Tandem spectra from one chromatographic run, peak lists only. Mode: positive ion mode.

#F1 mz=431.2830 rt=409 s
strong (>30%): 429.321 431.282
medium (5-30%): 428.274 428.775 89.060
weak (<5%): 133.088 233.071

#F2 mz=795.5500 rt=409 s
strong (>30%): 795.550

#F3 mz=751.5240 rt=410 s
strong (>30%): 751.524
weak (<5%): 749.509

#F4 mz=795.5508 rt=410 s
strong (>30%): 795.550

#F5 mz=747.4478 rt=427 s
strong (>30%): 445.236
medium (5-30%): 446.239 389.173 133.087
weak (<5%): 89.060 315.101 447.244 177.114 333.111 179.068

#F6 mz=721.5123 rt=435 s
strong (>30%): 721.512
weak (<5%): 719.496 367.190 663.474 719.444 718.474 355.284 664.470

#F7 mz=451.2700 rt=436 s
strong (>30%): 451.268
medium (5-30%): 145.099 449.285
weak (<5%): 189.159 395.200 411.250 396.212 448.319 323.165 107.088

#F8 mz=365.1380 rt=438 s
strong (>30%): 365.139
medium (5-30%): 283.135

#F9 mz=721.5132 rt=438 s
strong (>30%): 721.512
medium (5-30%): 380.317
weak (<5%): 381.320 719.505 407.189 719.448 718.420 365.139 355.287 382.319

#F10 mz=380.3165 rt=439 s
strong (>30%): 380.316
medium (5-30%): 111.039 127.037 364.316 363.323

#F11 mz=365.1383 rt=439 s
strong (>30%): 365.137
medium (5-30%): 281.124 279.104 243.099 158.995 319.164 285.176 267.163 185.012

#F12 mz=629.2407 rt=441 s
strong (>30%): 629.240 409.128
medium (5-30%): 261.112 507.201 410.132
weak (<5%): 262.115 287.092 508.202 626.342 189.019

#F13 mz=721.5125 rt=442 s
strong (>30%): 721.512
weak (<5%): 719.472 718.484 407.183 337.105 719.064 689.347

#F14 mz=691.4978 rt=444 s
strong (>30%): 691.499
weak (<5%): 689.485 631.427 689.372 688.482 355.276 142.089 632.438 658.410

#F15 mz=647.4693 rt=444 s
strong (>30%): 647.471
medium (5-30%): 337.108
weak (<5%): 645.459 645.400 644.446 338.110 469.367 644.386 333.207 475.316

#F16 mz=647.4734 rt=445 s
strong (>30%): 647.471
medium (5-30%): 337.107 645.458
weak (<5%): 644.395 644.010 338.111 109.099 433.312 531.400

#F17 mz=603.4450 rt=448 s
strong (>30%): 603.447
weak (<5%): 601.428 365.132 125.097 121.099 600.366

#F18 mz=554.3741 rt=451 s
strong (>30%): 554.373
weak (<5%): 517.328 551.389 513.287 552.336 551.313 547.294

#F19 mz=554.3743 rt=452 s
strong (>30%): 554.374
weak (<5%): 551.383 551.354 552.388 517.315 510.288 283.265 101.069 133.101 399.306

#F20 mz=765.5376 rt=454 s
strong (>30%): 765.540
medium (5-30%): 763.512
weak (<5%): 762.514 449.308 365.133 347.182 761.508

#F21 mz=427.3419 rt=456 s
strong (>30%): 427.340
medium (5-30%): 381.319
weak (<5%): 243.178 382.321 109.100 119.087 425.319 201.126 160.122

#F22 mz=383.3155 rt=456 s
strong (>30%): 383.315 381.331
medium (5-30%): 145.042 363.323 129.048 111.037
weak (<5%): 365.301 112.040 81.034

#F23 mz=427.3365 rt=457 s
strong (>30%): 427.338
medium (5-30%): 381.319 340.276 109.102
weak (<5%): 143.088 173.130 425.325 83.084 185.133 382.327

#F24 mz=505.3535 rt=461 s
strong (>30%): 505.353 502.383
medium (5-30%): 503.386 503.332 101.059
weak (<5%): 503.835 337.166

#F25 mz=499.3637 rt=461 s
strong (>30%): 499.365 497.276 441.213
medium (5-30%): 385.147 497.366 442.216 271.153
weak (<5%): 496.394 386.147 213.076

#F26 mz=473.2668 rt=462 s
strong (>30%): 471.333 251.046
medium (5-30%): 307.109 363.175 473.269 139.002 343.129 185.013 470.329 453.334

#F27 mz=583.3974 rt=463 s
strong (>30%): 583.395
weak (<5%): 463.213 581.290 581.377 365.136 203.109 580.895 558.019 580.388 159.118

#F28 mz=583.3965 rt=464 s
strong (>30%): 583.396
weak (<5%): 581.396 558.008 580.383 581.348 463.213

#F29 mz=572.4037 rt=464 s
strong (>30%): 569.404 117.090 369.356 447.299 331.215 389.255 570.395 337.108 313.201
medium (5-30%): 505.330

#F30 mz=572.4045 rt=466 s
strong (>30%): 569.403 117.092 389.253 563.378 570.410 447.293 175.133
medium (5-30%): 505.329 365.139 331.213

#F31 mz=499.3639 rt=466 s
strong (>30%): 499.365 497.274 441.213
medium (5-30%): 385.149 442.217 271.153 497.363 496.399
weak (<5%): 443.222 329.089

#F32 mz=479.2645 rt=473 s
strong (>30%): 479.264 423.202
medium (5-30%): 367.137 424.203 368.139 107.084 476.347 477.338 439.312
weak (<5%): 247.168

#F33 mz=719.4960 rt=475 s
strong (>30%): 719.496
medium (5-30%): 717.515 717.449 716.463 337.106 184.073
weak (<5%): 716.965 338.113 716.407 716.534

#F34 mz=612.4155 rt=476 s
strong (>30%): 612.416
medium (5-30%): 609.342 610.346
weak (<5%): 609.411 610.518 609.909 269.133 283.264 609.853 315.101

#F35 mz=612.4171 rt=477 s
strong (>30%): 612.417
medium (5-30%): 609.343 283.264
weak (<5%): 610.349 317.174 609.403 269.138 179.069 315.100 610.511

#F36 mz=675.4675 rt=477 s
strong (>30%): 675.469 365.137
medium (5-30%): 672.439 673.481 337.105 672.938 672.505
weak (<5%): 673.951 265.168

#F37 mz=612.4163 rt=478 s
strong (>30%): 612.416
weak (<5%): 609.343 610.347 283.265 317.175 609.407 610.409 315.098 284.268 609.840

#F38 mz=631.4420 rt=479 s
strong (>30%): 631.442 628.410 628.910 629.412 629.455
medium (5-30%): 629.904 505.298 333.170 351.214

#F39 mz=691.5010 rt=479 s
strong (>30%): 691.499
medium (5-30%): 184.076 689.470 689.384 337.110 688.481 688.444 655.413 550.506 99.080

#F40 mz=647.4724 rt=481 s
strong (>30%): 647.473 337.106
medium (5-30%): 645.443 329.179 311.169 338.115 281.138 644.441 389.122 519.265

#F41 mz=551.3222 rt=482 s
strong (>30%): 551.321
medium (5-30%): 477.249 449.250 451.269
weak (<5%): 495.261 549.307 450.258 478.251 496.259 421.187

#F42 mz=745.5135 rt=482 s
strong (>30%): 745.511
weak (<5%): 743.526 743.471 742.523

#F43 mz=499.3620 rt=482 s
strong (>30%): 499.363
medium (5-30%): 496.400 497.372
weak (<5%): 496.347 455.346 457.323 439.322 308.295

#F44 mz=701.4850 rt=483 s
strong (>30%): 701.485
weak (<5%): 699.482

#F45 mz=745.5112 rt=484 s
strong (>30%): 745.511
medium (5-30%): 743.490 184.076 742.454 742.520
weak (<5%): 385.276 262.253 742.947

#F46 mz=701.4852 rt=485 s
strong (>30%): 701.485
medium (5-30%): 699.497
weak (<5%): 698.430 699.402 699.451 439.382 365.142 561.486 670.881

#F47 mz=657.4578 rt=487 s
strong (>30%): 657.457
weak (<5%): 261.118 655.482 300.292 282.282 611.402 654.942 638.613

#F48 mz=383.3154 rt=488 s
strong (>30%): 383.314
medium (5-30%): 187.005 381.331 129.050 184.988
weak (<5%): 145.041 201.020 155.018

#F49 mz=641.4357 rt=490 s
strong (>30%): 641.437
weak (<5%): 639.449 325.198 337.105 305.158 638.870 125.098 638.425 345.198 639.377

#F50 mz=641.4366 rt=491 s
strong (>30%): 641.437
weak (<5%): 639.438 325.201 211.096 449.249 638.415

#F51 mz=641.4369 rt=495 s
strong (>30%): 641.437
weak (<5%): 639.429 638.434

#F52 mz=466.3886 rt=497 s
strong (>30%): 466.390
weak (<5%): 463.318

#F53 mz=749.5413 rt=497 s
strong (>30%): 749.542
medium (5-30%): 747.506 385.279 746.497
weak (<5%): 133.100 365.140 337.104 184.075

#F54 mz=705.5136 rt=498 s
strong (>30%): 705.515
medium (5-30%): 542.444 365.135 703.491
weak (<5%): 543.449 158.083 337.106 184.076 366.139 524.432

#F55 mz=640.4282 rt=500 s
strong (>30%): 640.427
weak (<5%): 637.500 325.193 637.440 638.522 638.357 337.107 317.177 305.155 529.378

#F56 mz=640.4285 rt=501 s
strong (>30%): 640.429
weak (<5%): 638.410 637.449 637.498 638.915 337.108 317.173 135.117

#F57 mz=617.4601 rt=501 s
strong (>30%): 617.461 540.006
medium (5-30%): 477.991 558.018 393.972 475.995 455.990 615.439 413.976 415.976

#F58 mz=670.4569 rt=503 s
strong (>30%): 670.457
medium (5-30%): 667.512
weak (<5%): 667.393 668.475 666.753 668.405 667.950 469.361

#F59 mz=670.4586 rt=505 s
strong (>30%): 670.458
weak (<5%): 667.511 667.387 283.267 668.440 667.891 284.267 668.531 485.357 668.326

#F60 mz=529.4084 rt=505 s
strong (>30%): 529.410 527.395
medium (5-30%): 271.154
weak (<5%): 114.057

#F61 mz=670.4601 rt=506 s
strong (>30%): 670.460
weak (<5%): 667.519 667.416 668.519 668.330 667.477 668.387

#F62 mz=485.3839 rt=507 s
strong (>30%): 485.385
medium (5-30%): 483.349

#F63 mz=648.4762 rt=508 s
strong (>30%): 645.458 337.106 646.463
medium (5-30%): 108.087 338.111 87.045 175.133 117.092 157.122 278.992

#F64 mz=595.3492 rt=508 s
strong (>30%): 595.349
medium (5-30%): 539.285 593.335
weak (<5%): 465.214 483.224 540.284 337.108 592.412 593.407 466.222

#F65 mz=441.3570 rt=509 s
strong (>30%): 441.359
medium (5-30%): 425.342 95.088 426.345 213.168 439.325 383.333
weak (<5%): 109.101

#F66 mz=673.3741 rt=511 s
strong (>30%): 670.458 670.960 671.461
medium (5-30%): 669.952 673.375
weak (<5%): 407.207

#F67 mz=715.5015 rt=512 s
strong (>30%): 715.499
medium (5-30%): 575.503 712.541 713.509 409.269 713.454
weak (<5%): 712.396 380.250 496.335 525.353

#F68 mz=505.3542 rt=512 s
strong (>30%): 505.353
medium (5-30%): 503.360 503.323 461.342 463.311 449.324 184.886
weak (<5%): 503.419 437.351

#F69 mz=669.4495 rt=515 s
strong (>30%): 669.448
weak (<5%): 667.503 667.473 666.503 667.392 666.745 387.256 197.007 666.416 667.748

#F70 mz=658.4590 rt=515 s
strong (>30%): 115.076 655.432 655.936 656.432 445.279
medium (5-30%): 81.031 387.242 503.318 305.155 561.356

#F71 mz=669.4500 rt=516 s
strong (>30%): 669.448
medium (5-30%): 667.519 667.438
weak (<5%): 666.506 666.444 387.252 667.382 667.077 169.014 633.424

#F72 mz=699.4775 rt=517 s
strong (>30%): 699.479
medium (5-30%): 184.074
weak (<5%): 697.466 696.458 349.179 401.231 697.518 117.094 175.130

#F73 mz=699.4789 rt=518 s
strong (>30%): 699.478
weak (<5%): 184.074 697.467 696.464

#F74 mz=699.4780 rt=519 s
strong (>30%): 699.478
weak (<5%): 184.073 696.469

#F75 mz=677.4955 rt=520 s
strong (>30%): 365.138 337.106 117.091
medium (5-30%): 175.134 108.086 157.123 675.482 366.145 338.110 87.044

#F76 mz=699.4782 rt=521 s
strong (>30%): 699.478
weak (<5%): 184.075

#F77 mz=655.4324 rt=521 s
strong (>30%): 655.432
medium (5-30%): 337.105 338.108 632.431 339.111 632.930 652.427 653.460
weak (<5%): 652.481 638.607

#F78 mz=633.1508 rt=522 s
strong (>30%): 633.151
weak (<5%): 357.070 333.205 223.065 630.451 225.062 285.009 631.467 361.026 631.431

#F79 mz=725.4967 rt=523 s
strong (>30%): 725.490
medium (5-30%): 361.274 723.472 362.279 203.180 364.258 279.271 337.109 666.479 722.490

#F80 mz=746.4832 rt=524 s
strong (>30%): 746.483
weak (<5%): 385.273 743.530 164.006 337.105 744.510 743.461 703.477 603.531 725.844

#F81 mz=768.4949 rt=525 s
strong (>30%): 768.493
medium (5-30%): 337.104
weak (<5%): 765.540 455.350 766.502 625.522 765.469 766.544 338.112 699.460

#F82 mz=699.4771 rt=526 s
strong (>30%): 699.476
medium (5-30%): 184.074
weak (<5%): 697.442 697.542 87.043 461.332 117.090 262.833 697.380 125.002

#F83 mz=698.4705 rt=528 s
strong (>30%): 698.468
medium (5-30%): 184.074
weak (<5%): 695.510 695.973 164.008 185.075 694.962 696.502 696.445 696.957

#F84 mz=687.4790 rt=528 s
strong (>30%): 684.454 684.955 685.458
medium (5-30%): 115.076 445.283 685.962 561.365 503.322 185.116 619.401

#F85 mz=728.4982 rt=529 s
strong (>30%): 728.500 725.830 725.490
medium (5-30%): 726.166 724.972 726.499
weak (<5%): 725.975 726.831 362.281 361.272

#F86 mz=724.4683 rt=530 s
strong (>30%): 724.469
medium (5-30%): 361.274 279.268 362.278 266.285 621.319
weak (<5%): 666.491 542.487 721.531 184.076

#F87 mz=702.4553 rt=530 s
strong (>30%): 184.073 702.454 699.479
medium (5-30%): 699.977 698.967 700.481
weak (<5%): 185.075 117.090 365.138 337.103

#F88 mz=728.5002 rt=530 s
strong (>30%): 728.499
medium (5-30%): 725.832 725.494 726.165 726.500
weak (<5%): 724.968 726.834 725.973 362.279 361.273

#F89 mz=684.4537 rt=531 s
strong (>30%): 684.455 680.941
medium (5-30%): 681.442 681.954
weak (<5%): 661.451 681.518 682.453 661.955 366.135 680.456

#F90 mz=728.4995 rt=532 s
strong (>30%): 728.499
medium (5-30%): 725.831 725.497 726.169
weak (<5%): 726.500 726.835 724.967 361.275

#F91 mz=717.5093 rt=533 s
strong (>30%): 389.253 117.091 447.294 175.133 505.336 621.422 563.380 679.465 331.211 575.504

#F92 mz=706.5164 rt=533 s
strong (>30%): 184.074
medium (5-30%): 117.091 175.133 108.086 87.045 157.121 365.137 702.955 703.458 99.081

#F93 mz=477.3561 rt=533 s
strong (>30%): 477.356
weak (<5%): 337.102 184.888

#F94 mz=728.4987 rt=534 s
strong (>30%): 728.499
medium (5-30%): 725.832 725.497
weak (<5%): 726.168 726.502 337.105 726.838

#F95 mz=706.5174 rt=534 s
strong (>30%): 184.073
medium (5-30%): 117.092 108.086 175.133 157.122 365.137 233.176 87.045 137.107 115.075

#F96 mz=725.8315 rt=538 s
strong (>30%): 725.834
medium (5-30%): 723.394 361.276
weak (<5%): 362.281 364.263 667.335 337.105 668.331 279.271 666.480

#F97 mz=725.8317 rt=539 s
strong (>30%): 725.831 723.394
medium (5-30%): 361.275 667.331 337.104
weak (<5%): 668.329 279.267 203.184 364.260 611.275

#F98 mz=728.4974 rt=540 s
strong (>30%): 728.498 725.831 726.166 725.498 726.497
medium (5-30%): 726.838 726.989
weak (<5%): 337.106 362.281 542.495

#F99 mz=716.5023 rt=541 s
strong (>30%): 713.475 713.976
medium (5-30%): 714.480 115.075 575.505 467.311 438.290 496.331 714.982 389.251

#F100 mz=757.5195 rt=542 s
strong (>30%): 757.521
weak (<5%): 184.075 755.526 755.571 753.990 754.487

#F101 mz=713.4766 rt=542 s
strong (>30%): 713.476
medium (5-30%): 117.091 447.295 575.506 389.250
weak (<5%): 690.471 175.133 115.076 690.978 710.469

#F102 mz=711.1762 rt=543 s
strong (>30%): 262.253 709.464 709.415 389.249 690.971 690.472 233.176 679.465 175.133
medium (5-30%): 707.491

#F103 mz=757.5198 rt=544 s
strong (>30%): 757.520
weak (<5%): 184.075 755.500 755.573

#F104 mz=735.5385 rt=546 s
strong (>30%): 117.091 108.086 175.134 157.123 115.076 87.045 137.107 233.176 732.447 99.081

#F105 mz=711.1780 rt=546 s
strong (>30%): 709.461 108.086 262.254 117.090 365.137 166.130 447.292 516.482 115.077 563.382

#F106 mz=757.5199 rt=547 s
strong (>30%): 757.520
weak (<5%): 184.075

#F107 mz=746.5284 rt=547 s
strong (>30%): 389.253 447.294 505.336 117.091 621.419 563.379 175.133 679.464 157.103 233.174

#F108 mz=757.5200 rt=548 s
strong (>30%): 757.519
weak (<5%): 184.073

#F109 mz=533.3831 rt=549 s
strong (>30%): 533.382
medium (5-30%): 531.390 318.793 408.787 363.789 451.787
weak (<5%): 453.779 471.785 316.790 184.888

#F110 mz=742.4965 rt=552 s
strong (>30%): 742.493
medium (5-30%): 115.075 445.277 389.255 563.379 387.236 117.091 447.295 505.335 739.569

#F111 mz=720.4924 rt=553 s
strong (>30%): 720.485 438.291 409.268 525.852 467.309 467.810 438.791 496.334 117.091 447.297

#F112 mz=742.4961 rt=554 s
strong (>30%): 742.496
medium (5-30%): 115.076
weak (<5%): 260.239 739.568 387.237 719.500 601.521 720.017 445.277 719.989

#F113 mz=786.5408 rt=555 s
strong (>30%): 786.541
weak (<5%): 184.073 783.598 117.090 783.546 784.582 784.521 175.136 365.137

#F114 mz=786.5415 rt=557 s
strong (>30%): 786.540
weak (<5%): 184.074 783.586 784.598

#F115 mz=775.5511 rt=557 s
strong (>30%): 447.295 117.091 505.335 563.378 389.252 621.421 175.132 679.459 737.505 157.103

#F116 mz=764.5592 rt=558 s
strong (>30%): 117.091 175.133 108.086 115.075 157.123 137.107 99.081 87.044 233.174
medium (5-30%): 309.226

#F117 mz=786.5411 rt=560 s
strong (>30%): 786.541
weak (<5%): 184.075

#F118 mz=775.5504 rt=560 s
strong (>30%): 447.294 389.251 117.091 505.337 175.133 563.377 621.421 679.462 115.075 737.503

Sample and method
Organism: Homo sapiens
Instrument: maXis
Method: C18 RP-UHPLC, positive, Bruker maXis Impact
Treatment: after probiotic supplement
Clinical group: pregnant
Material: rectal swab
Dataset: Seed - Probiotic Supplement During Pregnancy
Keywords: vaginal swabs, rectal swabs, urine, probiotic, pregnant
